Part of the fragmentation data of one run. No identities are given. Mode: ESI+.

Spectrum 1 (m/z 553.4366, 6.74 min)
> 94.9249 : 9
> 117.0866 : 7
> 124.9182 : 8
> 125.1285 : 8
> 133.0855 : 100
> 149.0612 : 7
> 161.1185 : 14
> 177.1130 : 62
> 178.1264 : 8
> 183.2125 : 15
> 188.1063 : 8
> 193.1660 : 8
> 206.0990 : 9
> 217.1595 : 7
> 221.1382 : 28
> 227.2394 : 7
> 237.0884 : 8
> 240.1415 : 8
> 265.1671 : 17
> 271.2623 : 14
> 283.1742 : 17
> 309.1966 : 12
> 315.2903 : 27
> 323.2956 : 8
> 327.2009 : 18
> 328.2012 : 12
> 353.2151 : 17
> 356.2021 : 9
> 359.3125 : 11
> 370.0965 : 8
> 371.2267 : 97
> 372.2320 : 23
> 386.2198 : 8
> 550.3547 : 9
> 551.3594 : 12
> 553.4283 : 57

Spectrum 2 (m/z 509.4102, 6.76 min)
> 75.1050 : 9
> 98.9754 : 8
> 105.0694 : 16
> 114.1405 : 8
> 133.0849 : 65
> 161.1335 : 8
> 175.0437 : 9
> 177.1120 : 76
> 178.1136 : 9
> 183.2115 : 12
> 189.1194 : 8
> 209.1560 : 8
> 221.1398 : 12
> 227.1314 : 9
> 228.2536 : 8
> 241.1995 : 8
> 271.2607 : 23
> 283.1729 : 12
> 284.1775 : 8
> 293.1783 : 10
> 310.1919 : 10
> 311.1916 : 15
> 312.1901 : 12
> 315.2849 : 15
> 327.2003 : 100
> 328.2050 : 33
> 342.7458 : 15
> 348.2407 : 54
> 348.7481 : 22
> 350.2415 : 8
> 353.7632 : 9
> 455.3443 : 11
> 465.3864 : 10
> 506.3475 : 10
> 506.8666 : 9
> 509.4047 : 36

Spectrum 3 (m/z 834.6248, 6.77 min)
> 117.0900 : 2
> 131.0658 : 2
> 133.0852 : 4
> 147.1109 : 2
> 177.0990 : 2
> 216.1263 : 2
> 229.0744 : 3
> 241.0822 : 2
> 252.1638 : 2
> 255.0771 : 2
> 265.1786 : 3
> 293.1746 : 4
> 309.1858 : 2
> 333.3075 : 2
> 339.2582 : 2
> 378.7147 : 3
> 387.2130 : 2
> 443.2754 : 2
> 447.3960 : 2
> 483.3394 : 2
> 503.3452 : 2
> 504.2824 : 2
> 506.3340 : 2
> 511.1599 : 2
> 514.1673 : 3
> 549.3218 : 2
> 636.3832 : 2
> 754.9459 : 2
> 769.3995 : 2
> 773.3758 : 2
> 774.4655 : 2
> 817.5928 : 11
> 818.5912 : 5
> 827.0345 : 2
> 831.5524 : 2
> 834.6148 : 100

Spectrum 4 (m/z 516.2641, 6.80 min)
> 94.0685 : 2
> 101.0394 : 3
> 105.0334 : 18
> 106.0359 : 3
> 111.0411 : 2
> 117.0973 : 3
> 123.0415 : 4
> 124.0485 : 2
> 133.0858 : 4
> 138.1825 : 2
> 145.0644 : 3
> 146.0468 : 3
> 161.1017 : 3
> 177.0909 : 100
> 178.0938 : 16
> 194.0706 : 2
> 199.1239 : 3
> 217.1418 : 3
> 233.1203 : 4
> 243.2543 : 3
> 267.1671 : 3
> 287.1281 : 2
> 287.1752 : 2
> 290.2318 : 2
> 305.1510 : 3
> 315.1776 : 3
> 321.1730 : 16
> 322.1699 : 3
> 377.1959 : 17
> 378.1944 : 3
> 399.2850 : 4
> 400.2285 : 2
> 406.2470 : 3
> 483.2588 : 2
> 513.3546 : 22
> 514.3672 : 9

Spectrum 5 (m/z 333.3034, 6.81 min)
> 105.0339 : 24
> 107.0154 : 8
> 116.0518 : 8
> 125.0960 : 7
> 133.0849 : 26
> 134.0865 : 5
> 149.0591 : 100
> 150.0643 : 12
> 150.9729 : 7
> 151.0966 : 70
> 151.1220 : 9
> 152.1025 : 9
> 153.1018 : 8
> 165.0745 : 7
> 165.0924 : 7
> 183.2159 : 12
> 185.9362 : 8
> 199.1476 : 6
> 214.1517 : 6
> 227.1853 : 6
> 234.0760 : 8
> 241.1624 : 8
> 244.0396 : 7
> 285.1704 : 8
> 288.6935 : 7
> 290.2057 : 8
> 290.6971 : 8
> 300.2086 : 8
> 314.2073 : 5
> 317.2779 : 6

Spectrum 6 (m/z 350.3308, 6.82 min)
> 107.0704 : 4
> 113.1337 : 3
> 133.0864 : 14
> 151.0962 : 100
> 152.1006 : 12
> 183.2085 : 3
> 271.2583 : 3
> 333.3008 : 27
> 334.3004 : 5

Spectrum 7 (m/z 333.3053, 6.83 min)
> 77.9787 : 5
> 105.0342 : 9
> 113.1325 : 4
> 117.0908 : 4
> 128.1073 : 4
> 128.1591 : 4
> 132.9826 : 4
> 133.0865 : 7
> 139.1120 : 5
> 141.0866 : 4
> 141.1669 : 4
> 148.8233 : 4
> 149.0594 : 100
> 150.0603 : 10
> 151.0973 : 28
> 151.1587 : 5
> 152.0989 : 4
> 183.2105 : 3
> 185.1372 : 4
> 185.2292 : 5
> 206.1616 : 4
> 208.1334 : 4
> 223.0949 : 4
> 226.2242 : 3
> 227.2062 : 3
> 241.1747 : 4
> 245.2400 : 3
> 250.0683 : 4
> 253.1498 : 4
> 277.1851 : 4
> 288.6969 : 4
> 294.2029 : 4
> 300.1500 : 4
> 313.1491 : 4
> 313.2495 : 4
> 316.2657 : 3

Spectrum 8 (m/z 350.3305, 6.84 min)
> 89.0592 : 4
> 95.0857 : 4
> 105.0764 : 4
> 107.0731 : 4
> 109.1010 : 4
> 113.1315 : 4
> 116.1525 : 4
> 123.1157 : 4
> 127.1459 : 5
> 128.1478 : 5
> 133.0876 : 12
> 141.1637 : 5
> 151.0963 : 100
> 152.0992 : 13
> 153.0999 : 3
> 181.1948 : 4
> 183.2105 : 11
> 184.2188 : 4
> 227.2323 : 3
> 235.1633 : 4
> 243.1706 : 5
> 271.2648 : 5
> 290.2701 : 4
> 306.1427 : 4
> 331.2547 : 8
> 333.3028 : 42
> 334.3048 : 11
> 335.2887 : 4
> 348.2476 : 4
> 350.3269 : 4

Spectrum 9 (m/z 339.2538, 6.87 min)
> 112.1249 : 4
> 122.0326 : 3
> 126.9823 : 4
> 127.1145 : 3
> 135.1144 : 3
> 145.0633 : 3
> 147.9562 : 3
> 153.0199 : 3
> 159.1281 : 3
> 171.0288 : 3
> 177.1308 : 3
> 195.0663 : 4
> 195.1719 : 4
> 196.0217 : 6
> 199.0250 : 7
> 201.0279 : 6
> 217.0345 : 6
> 219.0333 : 3
> 235.0415 : 3
> 257.0912 : 3
> 258.2019 : 3
> 260.2508 : 5
> 267.2192 : 3
> 278.2688 : 4
> 279.1651 : 3
> 293.1773 : 3
> 293.2828 : 3
> 299.1413 : 3
> 305.1139 : 4
> 307.2606 : 3
> 336.8248 : 2
> 337.1037 : 100
> 337.2336 : 7
> 339.2494 : 68

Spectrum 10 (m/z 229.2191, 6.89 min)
> 75.0619 : 7
> 89.0544 : 7
> 95.0856 : 6
> 97.0639 : 7
> 101.0634 : 6
> 102.0653 : 6
> 103.0737 : 18
> 104.0780 : 7
> 109.0974 : 13
> 111.1228 : 6
> 115.0781 : 6
> 117.0930 : 24
> 126.0965 : 7
> 129.0927 : 7
> 131.1067 : 12
> 135.1167 : 6
> 139.0547 : 6
> 139.1106 : 14
> 140.1152 : 7
> 146.1309 : 8
> 149.1316 : 9
> 153.1269 : 13
> 157.1202 : 6
> 167.1491 : 13
> 173.1552 : 10
> 177.1707 : 6
> 178.1696 : 7
> 186.9521 : 7
> 187.1687 : 14
> 189.0509 : 6
> 191.1842 : 6
> 192.1860 : 9
> 205.1864 : 6
> 209.1864 : 16
> 213.0910 : 7
> 229.2153 : 100

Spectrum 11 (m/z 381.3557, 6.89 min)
> 91.0539 : 7
> 93.0707 : 5
> 95.0885 : 10
> 105.0695 : 7
> 111.1186 : 7
> 116.0637 : 5
> 119.0870 : 6
> 125.1365 : 5
> 129.0705 : 5
> 131.0920 : 5
> 133.1006 : 10
> 134.1039 : 5
> 135.1154 : 7
> 141.0725 : 5
> 145.1013 : 15
> 147.1165 : 18
> 151.0389 : 6
> 151.1489 : 5
> 157.0156 : 5
> 160.1208 : 6
> 165.9648 : 5
> 173.1322 : 17
> 187.1491 : 7
> 195.1214 : 5
> 199.1533 : 9
> 227.1853 : 5
> 233.2209 : 9
> 241.1904 : 9
> 261.2613 : 7
> 271.2469 : 5
> 275.2014 : 5
> 275.2735 : 7
> 289.2580 : 8
> 327.3013 : 5
> 379.2631 : 5
> 381.3510 : 100

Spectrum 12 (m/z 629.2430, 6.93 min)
> 105.0332 : 6
> 141.1073 : 2
> 147.1181 : 2
> 151.1122 : 2
> 163.0738 : 8
> 164.0781 : 4
> 164.8268 : 2
> 177.1209 : 2
> 190.0117 : 2
> 205.0952 : 2
> 214.1721 : 2
> 255.0833 : 3
> 255.2249 : 3
> 261.1122 : 4
> 270.1983 : 2
> 282.1497 : 2
> 286.1652 : 2
> 300.2292 : 2
> 301.2154 : 2
> 325.1872 : 3
> 337.1070 : 3
> 337.2139 : 3
> 338.1032 : 3
> 351.1797 : 2
> 351.2478 : 3
> 395.2952 : 2
> 407.2723 : 2
> 427.3531 : 2
> 428.3491 : 3
> 431.3760 : 3
> 449.3705 : 2
> 460.0638 : 2
> 513.7884 : 2
> 582.9227 : 3
> 613.4489 : 3
> 629.2336 : 100

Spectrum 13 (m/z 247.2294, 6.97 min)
> 103.0745 : 9
> 104.0820 : 6
> 117.0905 : 16
> 123.1156 : 6
> 125.0981 : 9
> 145.1254 : 6
> 153.0961 : 6
> 159.1380 : 7
> 185.1236 : 6
> 187.1465 : 7
> 191.1811 : 8
> 201.1842 : 6
> 206.1387 : 7
> 209.1875 : 6
> 220.0255 : 7
> 220.2025 : 7
> 229.2165 : 100
> 230.2214 : 26
> 231.2192 : 6
> 232.0737 : 6

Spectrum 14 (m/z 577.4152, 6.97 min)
> 95.0759 : 4
> 105.0356 : 4
> 107.0854 : 3
> 109.1027 : 4
> 121.0964 : 4
> 137.1303 : 5
> 142.0732 : 4
> 156.0850 : 4
> 191.0629 : 4
> 191.1096 : 3
> 203.1860 : 4
> 233.2261 : 4
> 267.1635 : 35
> 269.1696 : 4
> 285.1721 : 28
> 286.1816 : 6
> 303.1836 : 26
> 304.1826 : 7
> 326.2071 : 4
> 350.2189 : 4
> 351.2392 : 4
> 397.3451 : 100
> 398.3475 : 24
> 399.3498 : 8
> 403.2173 : 4
> 415.3577 : 7
> 495.3707 : 49
> 496.3744 : 16
> 497.3741 : 4
> 513.3797 : 21
> 514.3853 : 11
> 525.3774 : 4
> 537.4233 : 5
> 573.3890 : 4
> 575.4125 : 49
> 577.4153 : 18

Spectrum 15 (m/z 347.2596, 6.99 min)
> 93.0703 : 4
> 94.0685 : 4
> 95.0837 : 4
> 107.0339 : 4
> 111.0788 : 4
> 111.1144 : 4
> 151.0706 : 4
> 151.0966 : 17
> 173.1373 : 4
> 181.1519 : 5
> 187.1066 : 4
> 206.2130 : 5
> 209.1501 : 4
> 213.0212 : 5
> 227.1972 : 5
> 231.1192 : 6
> 237.2138 : 4
> 243.2046 : 4
> 264.1110 : 4
> 267.1607 : 3
> 284.2544 : 4
> 285.1789 : 3
> 289.1295 : 4
> 303.1902 : 7
> 308.1778 : 4
> 311.3134 : 4
> 313.2776 : 4
> 329.2794 : 3
> 331.2919 : 4
> 333.2056 : 5
> 345.2406 : 24
> 347.2555 : 100

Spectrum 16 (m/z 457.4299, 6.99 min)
> 97.0981 : 9
> 107.0866 : 8
> 109.0989 : 27
> 121.1003 : 8
> 123.1166 : 9
> 133.0845 : 11
> 135.0418 : 14
> 138.0586 : 8
> 142.0756 : 9
> 193.1907 : 8
> 196.0784 : 10
> 209.7545 : 8
> 211.0690 : 10
> 211.2036 : 100
> 212.2039 : 25
> 221.1508 : 10
> 223.1423 : 8
> 229.2153 : 88
> 230.2161 : 17
> 231.2228 : 8
> 267.1736 : 10
> 270.2309 : 8
> 271.2222 : 8
> 277.1122 : 16
> 283.1659 : 9
> 315.1845 : 8
> 367.2557 : 14
> 370.1957 : 8
> 419.3101 : 8
> 421.3254 : 12
> 423.2988 : 14
> 430.3509 : 11
> 438.3655 : 11
> 439.3277 : 11
> 455.2845 : 11
> 455.3197 : 12

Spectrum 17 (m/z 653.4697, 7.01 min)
> 111.0746 : 9
> 149.0611 : 7
> 177.1115 : 10
> 196.1064 : 7
> 220.0345 : 8
> 229.0292 : 7
> 252.1416 : 10
> 263.1813 : 7
> 297.2805 : 7
> 303.1096 : 7
> 311.2889 : 14
> 312.2896 : 7
> 323.2561 : 8
> 324.2592 : 10
> 325.2038 : 8
> 331.2107 : 8
> 333.1404 : 7
> 335.2487 : 8
> 337.1046 : 100
> 338.1076 : 20
> 365.1348 : 25
> 377.2147 : 10
> 409.3014 : 7
> 450.7837 : 9
> 475.5719 : 10
> 487.3189 : 8
> 513.2883 : 9
> 516.3156 : 8
> 526.3946 : 7
> 536.3869 : 8
> 569.8714 : 9
> 592.2397 : 7
> 598.3574 : 7
> 638.4187 : 7
> 645.4372 : 9
> 651.4250 : 11

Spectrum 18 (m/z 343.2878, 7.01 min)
> 105.0325 : 31
> 106.0376 : 6
> 109.0989 : 6
> 111.0809 : 8
> 124.0529 : 6
> 132.1013 : 6
> 137.1350 : 6
> 155.0856 : 6
> 163.0745 : 100
> 164.0763 : 22
> 166.1698 : 7
> 173.9982 : 6
> 196.1008 : 6
> 209.0524 : 8
> 211.2027 : 6
> 212.0560 : 6
> 217.1418 : 6
> 222.1218 : 6
> 233.2265 : 11
> 234.2282 : 11
> 238.1458 : 7
> 249.2169 : 6
> 251.2360 : 19
> 252.2363 : 9
> 283.1326 : 6
> 283.2731 : 12
> 286.1821 : 7
> 296.0373 : 7
> 303.1904 : 7
> 305.2685 : 6
> 307.2639 : 13
> 312.2474 : 6
> 323.2776 : 6
> 325.2728 : 13
> 333.2021 : 8
> 341.2733 : 10

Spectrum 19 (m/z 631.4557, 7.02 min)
> 125.0938 : 3
> 144.0759 : 4
> 154.8554 : 3
> 169.8450 : 4
> 174.0113 : 3
> 189.0133 : 5
> 261.1089 : 27
> 262.1107 : 5
> 265.1786 : 3
> 287.0891 : 6
> 327.2150 : 3
> 337.1042 : 6
> 338.1068 : 4
> 375.2130 : 3
> 398.3770 : 3
> 409.1247 : 17
> 410.1219 : 9
> 432.0150 : 3
> 451.3369 : 3
> 507.1948 : 18
> 508.2015 : 8
> 511.3261 : 3
> 526.4996 : 3
> 548.8790 : 3
> 622.9335 : 5
> 623.9495 : 3
> 624.4387 : 3
> 628.4723 : 3
> 629.2357 : 100
> 629.3887 : 3

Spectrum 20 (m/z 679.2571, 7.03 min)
> 106.0386 : 8
> 123.1179 : 11
> 159.1129 : 8
> 179.0067 : 7
> 179.9790 : 7
> 185.1291 : 7
> 195.1163 : 9
> 204.1652 : 8
> 241.1995 : 11
> 246.0254 : 7
> 249.1039 : 8
> 259.0749 : 9
> 259.1773 : 7
> 275.1662 : 7
> 306.2785 : 8
> 313.1581 : 7
> 325.2054 : 8
> 333.0461 : 7
> 335.1577 : 8
> 337.1041 : 70
> 338.1090 : 20
> 339.2603 : 12
> 364.7840 : 10
> 365.1348 : 100
> 366.1363 : 33
> 367.1319 : 11
> 368.1557 : 8
> 381.1796 : 8
> 395.3673 : 8
> 401.3392 : 7
> 431.3375 : 8
> 453.3584 : 8
> 458.7853 : 8
> 557.4084 : 12
> 677.4213 : 13
> 677.4581 : 11

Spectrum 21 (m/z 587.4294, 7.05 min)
> 115.0707 : 4
> 124.0817 : 4
> 131.0661 : 5
> 133.0830 : 10
> 149.1000 : 4
> 151.0731 : 4
> 155.1004 : 4
> 157.0280 : 4
> 177.1090 : 10
> 187.1502 : 4
> 190.1269 : 4
> 221.1385 : 4
> 231.1375 : 4
> 251.1385 : 4
> 257.2697 : 4
> 284.1405 : 4
> 319.0478 : 4
> 334.2955 : 4
> 342.9305 : 5
> 343.1625 : 4
> 349.1705 : 6
> 349.1965 : 5
> 377.2123 : 5
> 455.6645 : 4
> 471.3236 : 4
> 480.7988 : 6
> 571.3580 : 4
> 578.9086 : 12
> 579.4155 : 15
> 579.9113 : 13
> 581.3978 : 4
> 581.5986 : 4
> 581.8818 : 5
> 585.3339 : 7
> 587.4207 : 100

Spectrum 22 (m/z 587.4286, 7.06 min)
> 102.0634 : 9
> 117.0959 : 8
> 127.1460 : 8
> 133.0875 : 10
> 146.0925 : 7
> 157.0829 : 8
> 177.1111 : 11
> 188.1008 : 9
> 199.0859 : 8
> 207.1307 : 8
> 209.1100 : 8
> 262.1231 : 8
> 289.2108 : 8
> 317.1709 : 8
> 318.1960 : 8
> 321.2858 : 8
> 335.1833 : 8
> 335.2379 : 9
> 339.7162 : 7
> 377.2099 : 8
> 394.9950 : 9
> 405.2365 : 8
> 428.2788 : 7
> 480.7897 : 11
> 532.3926 : 8
> 543.3402 : 8
> 567.3518 : 12
> 567.4012 : 8
> 578.9160 : 32
> 579.4034 : 14
> 579.9141 : 16
> 580.4165 : 8
> 581.3797 : 23
> 584.4218 : 7
> 585.3691 : 10
> 587.4238 : 100

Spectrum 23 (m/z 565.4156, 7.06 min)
> 102.0686 : 8
> 111.0768 : 3
> 124.0795 : 10
> 133.0861 : 11
> 146.0901 : 3
> 161.0578 : 3
> 177.1103 : 7
> 178.1246 : 3
> 193.1548 : 3
> 201.1224 : 4
> 274.7409 : 3
> 307.2572 : 3
> 325.2043 : 4
> 372.2762 : 3
> 377.4117 : 4
> 417.2079 : 3
> 418.2767 : 3
> 421.2280 : 4
> 443.9245 : 3
> 458.7812 : 4
> 463.2469 : 3
> 485.3479 : 4
> 505.4038 : 3
> 556.8959 : 19
> 557.3964 : 17
> 557.9004 : 11
> 559.3120 : 3
> 559.3763 : 22
> 559.8434 : 3
> 559.8840 : 4
> 562.4813 : 3
> 563.0756 : 3
> 563.3565 : 5
> 565.4098 : 100

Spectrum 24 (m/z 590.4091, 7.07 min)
> 90.0735 : 14
> 123.0804 : 13
> 124.0817 : 17
> 133.0835 : 14
> 135.0762 : 13
> 157.0929 : 19
> 189.1576 : 13
> 229.0804 : 14
> 241.1563 : 15
> 261.1370 : 13
> 309.1841 : 14
> 312.2686 : 15
> 333.1949 : 13
> 337.1006 : 34
> 349.7729 : 13
> 365.1403 : 21
> 373.2360 : 23
> 404.8484 : 19
> 411.3587 : 39
> 412.3555 : 19
> 414.2645 : 13
> 419.2859 : 13
> 429.3762 : 14
> 481.3000 : 19
> 578.1512 : 14
> 578.9205 : 25
> 579.9016 : 13
> 582.3898 : 14
> 587.1553 : 13
> 587.4247 : 95
> 587.8598 : 13
> 587.9189 : 59
> 588.0374 : 15
> 588.4156 : 44
> 590.4020 : 100

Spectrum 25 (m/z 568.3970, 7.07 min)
> 117.0887 : 13
> 133.0876 : 32
> 172.0679 : 6
> 177.1119 : 8
> 239.1441 : 6
> 243.1412 : 6
> 265.1741 : 6
> 276.1434 : 6
> 283.1761 : 10
> 287.1652 : 7
> 296.6980 : 6
> 301.2293 : 6
> 320.1427 : 6
> 328.2590 : 7
> 333.1925 : 7
> 380.2718 : 6
> 419.2207 : 8
> 507.3771 : 6
> 556.8961 : 34
> 557.3920 : 15
> 557.8934 : 14
> 559.3882 : 7
> 559.8736 : 9
> 560.3785 : 8
> 565.2623 : 8
> 565.4073 : 68
> 565.8504 : 6
> 565.9094 : 100
> 566.4098 : 48

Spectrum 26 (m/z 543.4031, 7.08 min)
> 102.0644 : 11
> 124.0773 : 18
> 133.0869 : 29
> 177.1115 : 19
> 209.0266 : 11
> 221.1332 : 16
> 257.1136 : 12
> 265.1366 : 12
> 265.1656 : 11
> 285.1773 : 11
> 295.7090 : 11
> 307.1805 : 21
> 308.2269 : 12
> 329.3142 : 11
> 333.1834 : 14
> 375.7256 : 12
> 383.2595 : 11
> 394.2879 : 11
> 436.7561 : 11
> 479.3869 : 11
> 490.8700 : 11
> 498.4899 : 12
> 509.9978 : 12
> 510.5127 : 14
> 534.8810 : 100
> 535.3853 : 89
> 535.8859 : 36
> 537.3664 : 64
> 537.8591 : 33
> 538.8643 : 25
> 540.4483 : 14
> 541.3251 : 17
> 541.8905 : 11

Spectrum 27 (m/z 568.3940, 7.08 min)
> 99.0466 : 13
> 107.0608 : 16
> 113.0495 : 11
> 133.0841 : 20
> 177.1141 : 27
> 210.1118 : 13
> 211.0987 : 13
> 217.1360 : 12
> 221.1391 : 18
> 256.2407 : 12
> 259.0846 : 13
> 276.1534 : 14
> 285.2858 : 13
> 295.7090 : 13
> 327.2331 : 12
> 378.2118 : 11
> 383.2751 : 12
> 394.2919 : 14
> 450.7861 : 13
> 459.7997 : 12
> 508.2867 : 14
> 520.3175 : 12
> 537.4975 : 13
> 556.8271 : 11
> 556.9122 : 14
> 557.3950 : 42
> 557.8989 : 29
> 558.4095 : 12
> 558.7572 : 13
> 558.8748 : 13
> 559.3755 : 19
> 560.3564 : 18
> 565.4096 : 77
> 565.9080 : 73
> 566.4141 : 79
> 568.3893 : 100

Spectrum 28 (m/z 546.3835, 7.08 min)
> 111.0705 : 6
> 124.0793 : 11
> 127.1504 : 6
> 133.0877 : 9
> 177.1158 : 8
> 185.1346 : 6
> 285.2789 : 6
> 286.2783 : 6
> 329.3093 : 7
> 330.2145 : 7
> 377.2197 : 9
> 457.3031 : 6
> 491.3723 : 5
> 527.3808 : 5
> 534.8808 : 37
> 535.3839 : 26
> 535.8817 : 24
> 537.3639 : 17
> 537.8598 : 9
> 538.3673 : 9
> 542.9417 : 7
> 543.3970 : 93
> 543.8976 : 74
> 544.3995 : 34
> 546.3767 : 100

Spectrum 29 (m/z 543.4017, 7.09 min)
> 91.0575 : 3
> 124.0817 : 3
> 133.0861 : 9
> 153.1183 : 3
> 177.1095 : 7
> 210.1182 : 3
> 286.2745 : 4
> 287.1482 : 4
> 287.2089 : 3
> 320.1817 : 3
> 328.7742 : 3
> 377.2056 : 4
> 396.9692 : 4
> 428.2816 : 3
> 497.3344 : 4
> 534.8818 : 18
> 534.9578 : 3
> 535.3845 : 21
> 535.8862 : 7
> 536.9488 : 3
> 537.3588 : 21
> 537.8679 : 8
> 541.4160 : 4
> 543.3969 : 100

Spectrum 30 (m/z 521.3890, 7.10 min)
> 105.0662 : 4
> 121.1052 : 4
> 124.0808 : 3
> 133.0869 : 8
> 144.0806 : 4
> 163.0726 : 4
> 164.9877 : 3
> 177.1087 : 5
> 209.1540 : 3
> 227.1650 : 4
> 263.1941 : 4
> 265.1606 : 4
> 285.2816 : 4
> 319.2289 : 3
> 333.1979 : 3
> 352.2686 : 3
> 375.2014 : 3
> 406.2617 : 4
> 465.7108 : 3
> 504.3525 : 3
> 512.8676 : 43
> 513.3689 : 26
> 513.8759 : 7
> 514.3839 : 5
> 515.3465 : 17
> 515.8470 : 9
> 516.3423 : 3
> 518.0715 : 3
> 519.3325 : 5
> 519.3985 : 3
> 521.3830 : 100

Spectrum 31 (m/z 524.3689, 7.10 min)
> 133.0854 : 12
> 143.1061 : 7
> 177.1137 : 14
> 183.9945 : 8
> 197.2217 : 6
> 208.1449 : 6
> 211.1384 : 10
> 221.1338 : 12
> 243.1538 : 14
> 265.1621 : 6
> 285.2795 : 7
> 286.2783 : 7
> 325.2029 : 7
> 371.0953 : 7
> 377.2179 : 6
> 392.7415 : 6
> 438.2347 : 6
> 457.3284 : 7
> 487.3337 : 7
> 504.8748 : 7
> 512.8662 : 46
> 513.3677 : 47
> 513.8685 : 29
> 514.3715 : 11
> 515.3475 : 36
> 515.8481 : 27
> 516.3480 : 9
> 521.3273 : 6
> 521.3845 : 96
> 521.8852 : 100
> 522.3860 : 34
> 524.3645 : 88

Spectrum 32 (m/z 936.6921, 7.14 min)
> 107.0895 : 2
> 113.0976 : 2
> 117.0925 : 3
> 123.1201 : 2
> 133.0842 : 3
> 153.0888 : 2
> 156.0844 : 2
> 177.1175 : 2
> 201.1251 : 2
> 203.1294 : 2
> 205.1038 : 2
> 207.0534 : 2
> 209.0697 : 2
> 216.0824 : 2
> 222.1722 : 2
> 223.1483 : 2
> 226.1046 : 2
> 285.2746 : 2
> 309.2050 : 2
> 315.0011 : 2
> 339.2105 : 2
> 355.1482 : 2
> 399.2585 : 2
> 412.4137 : 2
> 427.2096 : 5
> 428.1799 : 2
> 443.3547 : 2
> 461.4040 : 2
> 485.3697 : 2
> 531.3102 : 2
> 696.8182 : 2
> 812.3297 : 2
> 919.6507 : 7
> 920.6702 : 3
> 925.6134 : 2
> 936.6828 : 100

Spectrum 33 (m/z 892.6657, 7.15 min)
> 111.1144 : 2
> 127.1437 : 2
> 131.0680 : 1
> 133.0857 : 4
> 135.1028 : 2
> 139.0745 : 2
> 145.1016 : 2
> 161.0981 : 2
> 161.1169 : 2
> 168.0204 : 1
> 177.1094 : 5
> 178.1139 : 2
> 220.1584 : 2
> 221.1449 : 2
> 229.1676 : 1
> 241.2507 : 1
> 265.1517 : 2
> 283.0288 : 2
> 285.2799 : 3
> 354.3018 : 2
> 396.3692 : 3
> 397.2471 : 2
> 427.2114 : 3
> 428.2058 : 3
> 432.1803 : 2
> 493.3665 : 2
> 496.2813 : 2
> 621.5699 : 2
> 638.4338 : 2
> 678.3324 : 2
> 826.6340 : 2
> 875.6323 : 7
> 876.6425 : 5
> 877.6338 : 4
> 883.9935 : 2
> 892.6564 : 100

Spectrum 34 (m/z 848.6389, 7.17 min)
> 117.0881 : 1
> 133.0873 : 3
> 151.0706 : 1
> 161.0589 : 1
> 161.1132 : 1
> 175.0960 : 1
> 177.1123 : 3
> 185.0452 : 1
> 209.1444 : 1
> 221.1415 : 1
> 238.9503 : 1
> 241.2447 : 2
> 242.2474 : 1
> 265.1620 : 2
> 285.2778 : 2
> 296.0987 : 1
> 299.2068 : 1
> 309.1890 : 2
> 310.1898 : 1
> 311.1994 : 1
> 329.3051 : 3
> 330.3104 : 1
> 350.2896 : 1
> 354.1370 : 1
> 380.2057 : 1
> 387.4123 : 1
> 397.2401 : 1
> 473.2714 : 1
> 485.2924 : 1
> 507.3561 : 1
> 802.8815 : 1
> 807.9995 : 2
> 831.6036 : 6
> 832.6048 : 4
> 846.6033 : 1
> 848.6269 : 100

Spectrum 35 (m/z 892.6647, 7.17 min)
> 107.0833 : 2
> 133.0871 : 3
> 134.0878 : 2
> 135.1190 : 2
> 178.1006 : 2
> 187.1528 : 2
> 189.0153 : 2
> 197.2272 : 2
> 226.1703 : 2
> 243.1333 : 2
> 250.1311 : 2
> 283.1090 : 2
> 300.1671 : 2
> 326.1762 : 2
> 353.2097 : 2
> 367.1947 : 2
> 410.2350 : 2
> 428.2104 : 2
> 445.1148 : 2
> 450.3192 : 2
> 475.2946 : 2
> 497.2827 : 2
> 500.3737 : 2
> 502.3683 : 2
> 563.3489 : 2
> 574.3453 : 2
> 636.3201 : 2
> 641.8798 : 2
> 660.4757 : 2
> 824.9252 : 2
> 841.4088 : 2
> 862.9667 : 2
> 875.6210 : 7
> 876.6200 : 6
> 890.5396 : 2
> 892.6558 : 100

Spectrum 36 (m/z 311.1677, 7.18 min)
> 91.0556 : 4
> 92.0277 : 8
> 93.0683 : 4
> 97.1041 : 4
> 97.9749 : 4
> 105.0668 : 12
> 113.0955 : 13
> 119.0830 : 7
> 134.0716 : 4
> 135.0435 : 22
> 146.0763 : 10
> 151.1049 : 5
> 156.0900 : 4
> 161.0544 : 5
> 161.0950 : 29
> 161.1361 : 4
> 162.0642 : 6
> 162.0965 : 4
> 163.0954 : 4
> 163.1539 : 6
> 165.0873 : 5
> 174.1293 : 5
> 174.9936 : 4
> 175.1567 : 5
> 177.0552 : 9
> 179.0681 : 5
> 180.0772 : 13
> 181.1319 : 4
> 209.0610 : 4
> 231.0860 : 4
> 257.2250 : 4
> 265.2141 : 5
> 275.2662 : 5
> 287.1280 : 4
> 295.1825 : 5
> 311.1640 : 100

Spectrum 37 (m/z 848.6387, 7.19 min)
> 89.0603 : 17
> 95.0119 : 16
> 117.0885 : 28
> 133.0837 : 24
> 134.0888 : 17
> 162.1217 : 19
> 173.1388 : 19
> 177.1118 : 28
> 219.1218 : 16
> 236.9544 : 17
> 237.1432 : 18
> 242.1575 : 17
> 245.9410 : 20
> 248.9092 : 17
> 258.9659 : 17
> 265.1639 : 17
> 275.9284 : 17
> 295.1870 : 21
> 296.1465 : 17
> 311.1921 : 23
> 329.3114 : 23
> 348.2160 : 19
> 359.9461 : 21
> 367.1778 : 17
> 397.2424 : 22
> 501.3126 : 21
> 558.3618 : 24
> 635.3773 : 26
> 655.9556 : 23
> 675.9807 : 19
> 807.9932 : 83
> 808.9832 : 26
> 831.5927 : 100
> 832.6084 : 64
> 833.5983 : 28
> 833.6484 : 42

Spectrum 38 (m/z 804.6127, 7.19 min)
> 133.0853 : 2
> 177.1129 : 3
> 200.9925 : 1
> 205.1477 : 1
> 221.1376 : 2
> 243.1735 : 1
> 265.1634 : 1
> 266.1798 : 2
> 285.2746 : 3
> 286.1549 : 1
> 286.2827 : 2
> 293.1757 : 8
> 294.1820 : 3
> 295.1516 : 2
> 309.1954 : 1
> 310.1916 : 1
> 311.1882 : 7
> 312.1899 : 3
> 329.2003 : 1
> 329.3037 : 2
> 351.2714 : 1
> 377.1062 : 1
> 397.2463 : 1
> 449.1678 : 1
> 471.2284 : 1
> 473.3044 : 1
> 474.3495 : 1
> 547.4001 : 9
> 548.4057 : 5
> 549.4131 : 1
> 551.4020 : 1
> 699.5038 : 2
> 787.5751 : 9
> 788.5786 : 6
> 789.5764 : 1
> 804.6039 : 100

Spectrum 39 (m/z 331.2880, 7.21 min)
> 91.9724 : 4
> 93.0721 : 4
> 95.0851 : 9
> 99.0644 : 4
> 105.0344 : 18
> 109.1014 : 15
> 121.1007 : 4
> 123.1178 : 5
> 125.1324 : 5
> 137.1300 : 4
> 149.0595 : 58
> 150.0622 : 7
> 151.1471 : 7
> 155.1721 : 4
> 158.9900 : 4
> 163.1436 : 4
> 170.1975 : 5
> 179.1503 : 4
> 194.1508 : 4
> 201.0254 : 4
> 220.7428 : 5
> 221.2266 : 8
> 222.2284 : 4
> 223.1987 : 4
> 238.8857 : 5
> 239.2352 : 34
> 240.2403 : 9
> 255.2325 : 6
> 257.2460 : 20
> 299.1895 : 4
> 300.2256 : 5
> 311.1849 : 7
> 313.2727 : 100
> 314.2755 : 17
> 315.1921 : 4
> 315.2741 : 5

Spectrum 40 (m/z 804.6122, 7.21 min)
> 115.0749 : 2
> 133.0866 : 2
> 145.1087 : 2
> 162.0711 : 2
> 177.1105 : 2
> 191.1646 : 2
> 205.1424 : 2
> 210.0338 : 3
> 221.1353 : 2
> 241.2560 : 1
> 265.1805 : 2
> 292.8469 : 2
> 293.1795 : 13
> 294.1840 : 2
> 307.2708 : 2
> 309.1829 : 2
> 311.1887 : 11
> 312.1936 : 2
> 329.2018 : 3
> 329.3054 : 3
> 361.0139 : 2
> 371.1756 : 2
> 378.9736 : 2
> 417.3558 : 2
> 463.7088 : 2
> 471.2346 : 3
> 547.4002 : 14
> 548.4097 : 7
> 552.3935 : 2
> 566.4174 : 2
> 787.1104 : 2
> 787.5738 : 12
> 788.5791 : 9
> 789.5827 : 2
> 802.6019 : 2
> 804.6035 : 100

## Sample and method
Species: Homo sapiens
Mass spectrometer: maXis
Preparation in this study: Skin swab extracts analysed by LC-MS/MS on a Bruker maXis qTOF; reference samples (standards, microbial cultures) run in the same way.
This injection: material: skin swab
Title: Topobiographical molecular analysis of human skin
